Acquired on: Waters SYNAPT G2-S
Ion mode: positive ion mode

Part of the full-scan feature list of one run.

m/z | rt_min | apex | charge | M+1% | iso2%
273.2915 | 0.43 | 2.7e3 | - | - | -
380.0767 | 0.43 | 2.4e3 | - | - | -
439.1989 | 0.43 | 2.3e3 | - | - | -
499.2157 | 0.43 | 2.3e3 | - | - | -
445.1696 | 0.43 | 2.1e3 | - | - | -
308.2954 | 0.43 | 2.1e3 | - | - | -
253.1422 | 0.43 | 2.0e3 | - | - | -
506.8149 | 0.43 | 1.8e3 | - | - | -
331.1668 | 0.47 | 2.5e3 | - | - | -
451.1400 | 0.47 | 2.2e3 | - | - | -
432.8123 | 0.47 | 1.8e3 | - | - | -
284.2948 | 0.48 | 2.3e3 | - | - | -
478.8123 | 0.48 | 2.1e3 | - | - | -
247.9293 | 0.48 | 1.8e3 | - | - | -
620.8015 | 0.48 | 1.5e3 | - | - | -
279.1596 | 0.48 | 1.4e3 | - | - | -
194.9098 | 0.48 | 1.3e3 | - | - | -
448.8290 | 0.52 | 1.8e3 | - | - | -
234.9615 | 0.52 | 1.4e3 | - | - | -
438.8674 | 0.54 | 1.8e3 | - | - | -
675.2606 | 0.55 | 3.5e3 | - | - | -
385.1765 | 0.55 | 2.3e3 | - | - | -
444.8399 | 0.55 | 1.7e3 | - | - | -
290.9034 | 0.55 | 1.5e3 | - | - | -
637.3055 | 0.55 | 1.5e3 | - | - | -
240.8748 | 0.57 | 2.2e3 | - | - | -
422.8608 | 0.57 | 2.2e3 | - | - | -
252.9505 | 0.57 | 1.7e3 | - | - | -
659.2868 | 0.59 | 3.3e3 | - | - | -
393.2978 | 0.59 | 1.9e3 | - | - | -
233.9139 | 0.59 | 1.8e3 | - | - | -
299.1905 | 0.59 | 1.6e3 | - | - | -
172.1530 | 0.59 | 1.3e3 | - | - | -
329.2186 | 0.59 | 1.2e3 | - | - | -
219.0282 | 0.59 | 1.1e3 | - | - | -
604.7926 | 0.60 | 2.5e3 | - | - | -
348.8572 | 0.60 | 2.3e3 | - | - | -
285.1736 | 0.60 | 1.3e3 | - | - | -
224.9183 | 0.62 | 4.1e3 | - | - | -
230.9302 | 0.62 | 1.6e3 | - | - | -
